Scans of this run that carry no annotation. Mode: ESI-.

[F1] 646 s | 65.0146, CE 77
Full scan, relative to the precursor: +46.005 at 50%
57.3678 | 7%
65.0146 | 100%

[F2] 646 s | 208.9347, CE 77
77.5061 | 88%
88.0022 | 100%
152.4852 | 89%
187.3988 | 96%

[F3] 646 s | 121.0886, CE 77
42.9429 | 11%
57.4068 | 12%
60.8349 | 12%
121.0888 | 100%

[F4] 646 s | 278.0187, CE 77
51.4710 | 54%
61.0071 | 71%
96.4339 | 67%
98.3367 | 64%
126.7736 | 64%
127.4343 | 62%
151.5118 | 56%
170.9885 | 100%
173.0038 | 85%

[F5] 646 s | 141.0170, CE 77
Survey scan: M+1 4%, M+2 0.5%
59.0139 | 100%

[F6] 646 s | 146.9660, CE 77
45.9935 | 4%
61.9884 | 100%

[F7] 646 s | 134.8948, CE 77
58.0361 | 3%
83.0770 | 3%
99.9260 | 17%
134.8947 | 100%

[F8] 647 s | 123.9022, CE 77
43.7200 | 8%
80.9947 | 8%
91.8622 | 7%
95.6833 | 9%
123.9021 | 100%

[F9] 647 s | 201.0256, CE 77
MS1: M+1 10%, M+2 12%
57.4763 | 2%
57.5904 | 2%
59.0139 | 100%
63.1164 | 2%
65.7506 | 2%
127.4971 | 2%
137.4182 | 2%
138.6180 | 2%
157.0363 | 6%
201.0262 | 9%

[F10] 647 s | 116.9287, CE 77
43.4496 | 2%
73.0296 | 5%
99.9261 | 37%
116.9287 | 100%

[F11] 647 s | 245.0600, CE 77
61.9886 | 48%
75.9738 | 22%
94.0015 | 22%
160.0828 | 100%

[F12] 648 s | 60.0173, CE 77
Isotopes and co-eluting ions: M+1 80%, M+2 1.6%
60.0173 | 100%

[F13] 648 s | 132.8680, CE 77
46.9512 | 6%
49.1834 | 4%
51.2783 | 5%
51.6088 | 6%
69.6542 | 5%
78.5792 | 5%
132.8681 | 100%

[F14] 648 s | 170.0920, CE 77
47.9975 | 44%
109.1238 | 55%
110.9035 | 41%
153.0659 | 100%

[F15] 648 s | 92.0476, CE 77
49.7672 | 12%
92.0476 | 100%

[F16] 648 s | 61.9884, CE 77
45.9935 | 7%
61.9885 | 100%

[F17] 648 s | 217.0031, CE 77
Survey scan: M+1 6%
59.0139 | 100%
62.9740 | 3%
174.9925 | 32%
217.0035 | 9%

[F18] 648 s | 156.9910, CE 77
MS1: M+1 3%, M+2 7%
59.0139 | 100%
70.3949 | 5%

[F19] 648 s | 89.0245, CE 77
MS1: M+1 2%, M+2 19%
43.0191 | 49%
89.0245 | 100%

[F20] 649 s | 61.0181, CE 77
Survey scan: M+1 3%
61.0182 | 100%

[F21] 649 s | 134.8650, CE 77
53.5860 | 5%
99.9263 | 24%
103.2633 | 4%
134.8657 | 100%

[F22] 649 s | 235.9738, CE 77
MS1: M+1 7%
51.0814 | 18%
59.0139 | 100%
65.0106 | 16%
78.8963 | 17%
157.0938 | 16%

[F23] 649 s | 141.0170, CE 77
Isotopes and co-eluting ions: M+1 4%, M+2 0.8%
59.0139 | 100%

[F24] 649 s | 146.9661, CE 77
45.9935 | 4%
61.9885 | 100%

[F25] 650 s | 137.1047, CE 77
67.9412 | 10%
86.0331 | 10%
94.9808 | 13%
99.9259 | 16%
137.1046 | 100%

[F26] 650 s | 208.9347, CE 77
83.1842 | 95%
84.3754 | 99%
86.0610 | 99%
93.3497 | 87%
98.5784 | 100%
109.5740 | 88%
116.1892 | 89%

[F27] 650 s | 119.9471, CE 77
47.7991 | 10%
51.8669 | 10%
54.5768 | 11%
61.9884 | 100%
72.4475 | 10%

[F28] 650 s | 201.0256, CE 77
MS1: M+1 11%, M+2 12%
59.0139 | 100%
130.9807 | 2%
157.0359 | 7%
201.0262 | 10%

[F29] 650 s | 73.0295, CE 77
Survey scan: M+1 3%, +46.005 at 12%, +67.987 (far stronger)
73.0296 | 100%

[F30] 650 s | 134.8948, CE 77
41.7318 | 3%
46.6122 | 2%
50.3370 | 3%
54.6759 | 3%
66.2290 | 3%
68.1291 | 2%
82.6884 | 2%
99.9260 | 10%
134.8949 | 100%

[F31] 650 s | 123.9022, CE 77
41.1698 | 7%
41.4163 | 7%
41.9189 | 7%
57.7862 | 8%
58.6596 | 9%
94.0308 | 9%
123.9023 | 100%

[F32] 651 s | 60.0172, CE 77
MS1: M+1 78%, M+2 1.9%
60.0173 | 100%

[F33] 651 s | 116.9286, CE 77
42.5280 | 2%
53.1250 | 2%
73.0295 | 4%
75.6190 | 3%
86.2917 | 3%
99.9258 | 32%
116.9286 | 100%

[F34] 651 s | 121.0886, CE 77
44.2301 | 13%
46.1525 | 14%
71.4775 | 12%
72.6070 | 12%
121.0886 | 100%

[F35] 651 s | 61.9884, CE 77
45.9935 | 7%
61.9884 | 100%

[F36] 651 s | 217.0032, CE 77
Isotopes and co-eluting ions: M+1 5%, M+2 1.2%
59.0139 | 100%
152.1987 | 3%
174.9926 | 33%
217.0027 | 7%

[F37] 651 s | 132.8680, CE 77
41.1618 | 5%
57.1664 | 6%
73.5598 | 5%
77.7463 | 5%
132.8679 | 100%

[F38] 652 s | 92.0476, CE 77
65.0147 | 34%
69.9677 | 15%
82.8972 | 15%
92.0477 | 100%

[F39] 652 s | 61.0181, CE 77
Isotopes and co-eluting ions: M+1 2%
61.0181 | 100%

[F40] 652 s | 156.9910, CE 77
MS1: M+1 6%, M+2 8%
44.6666 | 6%
49.7812 | 5%
50.6846 | 5%
51.1563 | 5%
59.0139 | 100%
60.7320 | 5%
77.2032 | 5%
84.4674 | 5%
123.1928 | 5%

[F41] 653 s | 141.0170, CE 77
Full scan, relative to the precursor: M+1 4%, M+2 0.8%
59.0139 | 100%

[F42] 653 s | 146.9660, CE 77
45.9934 | 4%
61.9884 | 100%

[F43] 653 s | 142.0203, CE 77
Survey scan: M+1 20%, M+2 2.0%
40.5425 | 11%
40.8420 | 13%
52.8680 | 12%
53.6304 | 11%
56.1736 | 11%
59.0140 | 100%
60.0173 | 90%
64.9189 | 11%
78.4513 | 12%
87.3457 | 13%
93.1714 | 12%
133.6185 | 12%

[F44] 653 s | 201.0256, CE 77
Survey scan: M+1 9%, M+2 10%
51.2439 | 2%
59.0139 | 100%
84.3237 | 2%
112.2343 | 2%
157.0357 | 6%
163.6505 | 2%
201.0259 | 8%

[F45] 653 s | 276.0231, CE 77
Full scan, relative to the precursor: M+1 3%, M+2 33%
98.0632 | 21%
168.9942 | 74%
171.0094 | 100%
185.0246 | 33%
196.9997 | 49%
226.9993 | 28%
229.0155 | 40%
231.0308 | 22%

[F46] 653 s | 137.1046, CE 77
57.0742 | 8%
64.9505 | 8%
71.9081 | 7%
94.9804 | 9%
99.9260 | 11%
137.1048 | 100%

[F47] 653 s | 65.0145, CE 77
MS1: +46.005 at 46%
57.2974 | 7%
65.0146 | 100%

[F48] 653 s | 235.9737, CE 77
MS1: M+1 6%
52.7155 | 16%
53.6851 | 16%
57.7176 | 17%
59.0138 | 100%
60.7318 | 20%
66.2424 | 17%
67.7875 | 17%
95.6406 | 18%
139.1869 | 19%
225.2391 | 19%
230.1413 | 16%

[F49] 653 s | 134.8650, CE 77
47.9080 | 6%
99.9258 | 30%
134.8657 | 100%

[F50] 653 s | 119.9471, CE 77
47.0669 | 10%
61.9884 | 100%
68.2384 | 12%
83.1441 | 9%
104.5518 | 11%

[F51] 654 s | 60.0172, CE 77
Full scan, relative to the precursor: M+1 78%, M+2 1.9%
60.0173 | 100%

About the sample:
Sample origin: Escherichia coli
Acquired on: Thermo Orbitrap Exploris 240
Run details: material: bacterial cell pellet; dose: 4x MIC; time: 2 h; strain: clinical isolate
Dataset: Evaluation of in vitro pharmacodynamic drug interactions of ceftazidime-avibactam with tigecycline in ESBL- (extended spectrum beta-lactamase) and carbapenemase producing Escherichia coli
